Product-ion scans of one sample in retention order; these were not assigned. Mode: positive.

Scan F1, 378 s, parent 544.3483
86.098: 4; 104.108: 23; 125.001: 6; 184.075: 100; 185.078: 6; 258.114: 3; 483.256: 5; 526.339: 4; 544.349: 19

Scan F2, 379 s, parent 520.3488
86.099: 5; 104.108: 19; 125.001: 6; 184.075: 100; 185.078: 6; 258.113: 2; 337.278: 3; 502.339: 4; 520.349: 14

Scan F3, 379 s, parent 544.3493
86.098: 5; 104.108: 23; 125.000: 6; 184.075: 100; 185.078: 6; 258.115: 2; 483.262: 2; 526.338: 5; 544.351: 17

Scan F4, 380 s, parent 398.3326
83.089: 6; 85.030: 100; 109.102: 8; 123.043: 8; 123.081: 11; 144.103: 21; 149.065: 6; 193.083: 7; 339.257: 20; 398.332: 74

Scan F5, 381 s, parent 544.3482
86.099: 5; 104.108: 24; 125.001: 6; 181.083: 4; 184.075: 100; 185.079: 6; 195.092: 4; 209.080: 5; 483.255: 4; 544.350: 19

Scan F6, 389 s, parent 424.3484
83.087: 4; 85.030: 85; 95.088: 8; 109.103: 5; 123.043: 3; 123.117: 5; 144.103: 17; 195.090: 5; 263.238: 5; 424.348: 100

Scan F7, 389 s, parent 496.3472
86.098: 4; 104.108: 20; 125.001: 5; 184.075: 100; 185.079: 7; 258.113: 3; 313.277: 5; 478.337: 4; 496.348: 19

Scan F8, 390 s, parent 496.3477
86.098: 6; 104.108: 23; 125.001: 7; 184.075: 100; 185.078: 6; 258.113: 3; 313.278: 4; 478.337: 3; 496.347: 16

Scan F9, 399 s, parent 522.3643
86.098: 3; 104.107: 24; 125.001: 6; 184.075: 100; 185.078: 5; 258.113: 4; 339.294: 5; 504.356: 4; 522.365: 17

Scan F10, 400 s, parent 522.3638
86.098: 4; 104.108: 25; 125.000: 8; 184.075: 100; 185.078: 7; 195.088: 2; 258.111: 3; 339.294: 3; 504.356: 5; 522.363: 17

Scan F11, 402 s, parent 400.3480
85.030: 100; 86.033: 4; 123.081: 3; 144.103: 16; 145.105: 3; 239.242: 4; 341.274: 20; 342.277: 6; 400.348: 71

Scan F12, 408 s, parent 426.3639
85.029: 53; 86.033: 8; 109.102: 10; 113.061: 7; 123.041: 7; 123.118: 11; 144.103: 11; 195.088: 17; 367.297: 9; 426.362: 100

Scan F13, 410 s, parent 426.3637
85.030: 90; 86.033: 6; 95.086: 4; 135.118: 6; 144.102: 15; 195.090: 5; 247.244: 3; 265.257: 6; 367.288: 12; 426.363: 100

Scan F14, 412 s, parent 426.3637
85.030: 87; 86.033: 5; 95.086: 4; 121.101: 4; 135.120: 4; 144.103: 17; 265.256: 6; 269.179: 4; 367.289: 14; 426.364: 100

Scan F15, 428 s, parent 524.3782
86.098: 3; 104.108: 25; 125.001: 6; 184.074: 100; 185.077: 6; 258.111: 3; 341.308: 5; 506.368: 4; 524.379: 19

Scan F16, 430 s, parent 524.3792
86.098: 4; 104.108: 23; 125.000: 6; 184.074: 100; 185.077: 5; 195.090: 3; 258.112: 3; 341.310: 4; 506.365: 3; 524.378: 18

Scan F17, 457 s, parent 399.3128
95.087: 7; 97.067: 9; 99.045: 12; 109.101: 8; 123.042: 10; 123.081: 10; 197.079: 7; 209.081: 13; 267.122: 8; 399.313: 100

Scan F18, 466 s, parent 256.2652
88.076: 8; 95.084: 7; 102.092: 11; 109.105: 7; 121.101: 8; 123.081: 7; 137.096: 15; 139.076: 8; 213.036: 7; 256.266: 100

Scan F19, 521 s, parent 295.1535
83.086: 43; 95.083: 39; 109.066: 42; 116.108: 46; 119.086: 60; 123.042: 100; 137.096: 42; 205.083: 45; 237.113: 91; 295.154: 40

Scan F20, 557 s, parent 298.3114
60.047: 13; 95.085: 10; 105.068: 6; 109.105: 8; 111.041: 8; 121.099: 11; 123.082: 7; 155.070: 6; 181.083: 8; 298.311: 100

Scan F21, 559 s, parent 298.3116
85.102: 8; 107.086: 12; 109.101: 18; 123.081: 11; 137.096: 20; 149.096: 14; 149.131: 11; 163.114: 8; 254.248: 7; 298.313: 100

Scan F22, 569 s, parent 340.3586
60.047: 5; 83.087: 7; 111.079: 4; 121.102: 5; 149.133: 4; 183.063: 7; 209.077: 13; 284.295: 9; 338.343: 100; 340.359: 22

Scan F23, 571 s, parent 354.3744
60.046: 1; 88.075: 1; 95.084: 1; 102.092: 1; 123.042: 2; 123.079: 1; 209.078: 1; 284.295: 44; 285.299: 8; 354.374: 100

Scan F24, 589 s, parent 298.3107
60.047: 15; 85.102: 10; 93.071: 9; 109.100: 16; 121.101: 12; 125.059: 13; 133.103: 9; 147.115: 11; 165.090: 9; 298.312: 100

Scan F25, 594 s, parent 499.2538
121.063: 27; 123.041: 92; 137.056: 32; 181.082: 40; 195.089: 100; 197.076: 28; 209.078: 28; 223.092: 45; 237.109: 33; 255.119: 31

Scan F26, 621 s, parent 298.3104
60.047: 16; 85.101: 8; 109.102: 13; 111.042: 10; 123.080: 15; 125.058: 10; 133.100: 8; 137.096: 10; 151.074: 8; 298.312: 100

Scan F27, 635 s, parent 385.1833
121.062: 35; 123.041: 44; 137.056: 33; 138.062: 20; 179.067: 18; 181.083: 27; 183.062: 52; 195.097: 16; 237.108: 22; 255.120: 100

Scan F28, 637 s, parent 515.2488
123.041: 100; 123.079: 25; 137.057: 67; 181.083: 49; 195.088: 91; 197.079: 33; 209.077: 31; 223.094: 30; 255.119: 44; 325.163: 26

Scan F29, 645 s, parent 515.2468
123.041: 100; 137.056: 59; 165.051: 27; 181.082: 76; 195.089: 85; 197.078: 37; 209.078: 38; 237.109: 44; 255.122: 57; 267.121: 29

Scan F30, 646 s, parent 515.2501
123.040: 100; 137.057: 56; 181.082: 46; 193.084: 27; 195.093: 73; 197.077: 38; 209.078: 43; 237.109: 49; 255.118: 50; 267.122: 29

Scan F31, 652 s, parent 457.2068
121.064: 26; 123.042: 100; 137.055: 50; 165.051: 35; 181.083: 33; 183.062: 43; 195.090: 34; 209.079: 47; 255.120: 34; 269.135: 44

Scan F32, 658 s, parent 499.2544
123.041: 100; 137.057: 54; 179.105: 30; 181.083: 72; 195.096: 50; 197.077: 31; 209.078: 35; 223.094: 41; 237.111: 36; 255.120: 40

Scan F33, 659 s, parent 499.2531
121.061: 31; 123.041: 100; 137.056: 41; 181.082: 61; 195.094: 64; 209.080: 30; 223.093: 33; 237.110: 40; 251.125: 29; 255.122: 32

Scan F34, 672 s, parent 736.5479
74.097: 100; 75.101: 8; 123.040: 17; 137.056: 11; 193.083: 9; 195.098: 10; 197.079: 10; 237.110: 10; 255.121: 15; 329.156: 8

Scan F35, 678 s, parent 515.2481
123.041: 100; 137.058: 39; 181.083: 47; 183.062: 33; 195.096: 34; 197.078: 50; 209.077: 39; 223.094: 33; 237.108: 42; 255.119: 35

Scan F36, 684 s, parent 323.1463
121.062: 11; 123.041: 12; 183.062: 12; 191.067: 18; 209.077: 12; 235.129: 11; 251.125: 13; 263.164: 14; 321.164: 12; 323.148: 100

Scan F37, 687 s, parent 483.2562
121.062: 34; 123.041: 100; 137.057: 39; 179.105: 25; 181.083: 47; 193.081: 29; 195.098: 43; 209.078: 66; 237.108: 55; 295.152: 36

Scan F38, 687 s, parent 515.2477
123.042: 100; 137.057: 46; 181.082: 85; 183.061: 36; 195.097: 63; 197.079: 31; 209.076: 36; 237.110: 43; 251.125: 32; 255.118: 64

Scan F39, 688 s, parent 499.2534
74.098: 27; 121.061: 29; 123.041: 100; 137.057: 53; 181.083: 83; 195.097: 35; 197.078: 32; 237.109: 38; 255.120: 38; 295.153: 28

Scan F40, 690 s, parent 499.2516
123.041: 100; 137.057: 47; 181.083: 67; 193.083: 34; 195.098: 39; 197.078: 43; 223.093: 32; 237.107: 45; 255.120: 36; 309.167: 33

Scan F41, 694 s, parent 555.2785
123.040: 100; 137.057: 32; 181.083: 63; 193.082: 30; 195.097: 38; 197.076: 33; 209.078: 32; 223.092: 42; 237.111: 30; 253.103: 33

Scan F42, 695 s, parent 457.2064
74.097: 28; 123.041: 100; 137.056: 44; 181.082: 31; 183.060: 32; 197.077: 40; 209.077: 43; 237.108: 30; 255.119: 40; 269.136: 44

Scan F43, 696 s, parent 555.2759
123.040: 100; 137.058: 42; 181.081: 55; 193.081: 37; 195.096: 37; 197.076: 45; 209.077: 26; 237.108: 57; 255.120: 27; 311.147: 27

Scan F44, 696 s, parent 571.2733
123.041: 100; 137.055: 84; 181.082: 74; 195.096: 57; 197.077: 47; 209.078: 47; 223.093: 40; 237.111: 47; 255.120: 41; 311.143: 40

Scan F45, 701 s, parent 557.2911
123.040: 100; 137.057: 55; 181.082: 72; 193.081: 36; 195.098: 44; 209.078: 47; 235.129: 37; 255.120: 52; 295.149: 37; 311.146: 42

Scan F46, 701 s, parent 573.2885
123.040: 100; 137.056: 56; 181.083: 72; 195.097: 54; 197.077: 52; 209.078: 49; 237.109: 51; 255.118: 46; 295.150: 39; 329.156: 42

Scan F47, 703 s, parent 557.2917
123.041: 100; 137.056: 50; 181.082: 55; 195.096: 36; 197.077: 35; 209.076: 43; 223.092: 34; 237.108: 38; 255.119: 54; 295.151: 34

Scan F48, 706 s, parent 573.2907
123.040: 100; 137.057: 47; 181.081: 69; 183.063: 29; 195.095: 37; 197.077: 63; 237.110: 43; 255.120: 50; 267.120: 34; 329.155: 47

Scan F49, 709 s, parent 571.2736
123.040: 100; 137.056: 44; 181.081: 44; 193.081: 26; 195.097: 39; 197.077: 46; 209.077: 47; 223.094: 25; 237.109: 30; 255.118: 29

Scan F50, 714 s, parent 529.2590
123.041: 100; 137.056: 69; 181.081: 49; 193.083: 27; 195.096: 28; 197.076: 31; 209.079: 45; 223.091: 35; 255.118: 44; 267.118: 42

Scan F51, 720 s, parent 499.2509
123.041: 100; 137.057: 39; 181.082: 54; 195.097: 65; 197.078: 33; 209.078: 35; 223.094: 37; 237.109: 42; 255.120: 39; 295.151: 31

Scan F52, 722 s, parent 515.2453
74.097: 30; 123.040: 100; 137.057: 33; 181.082: 61; 183.060: 31; 195.095: 53; 197.076: 36; 209.076: 36; 255.116: 47; 267.120: 33

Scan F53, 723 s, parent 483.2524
123.039: 100; 137.055: 35; 179.066: 33; 181.082: 68; 195.097: 31; 209.077: 46; 223.092: 38; 237.108: 35; 295.149: 30; 483.254: 42

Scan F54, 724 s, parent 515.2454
121.061: 27; 123.040: 100; 137.055: 55; 181.080: 50; 195.097: 27; 197.076: 41; 209.076: 28; 237.109: 36; 255.120: 37; 309.166: 22

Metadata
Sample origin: Rattus sp.
MS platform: maXis
Preparation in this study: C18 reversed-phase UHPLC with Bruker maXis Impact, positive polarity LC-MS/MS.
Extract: dilution 1X
Material: pelvic floor muscle
Data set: Rat Pelvic Floor Muscles Test Dataset Upload 2
Tags: rat, pelvic floor muscles, pregnancy
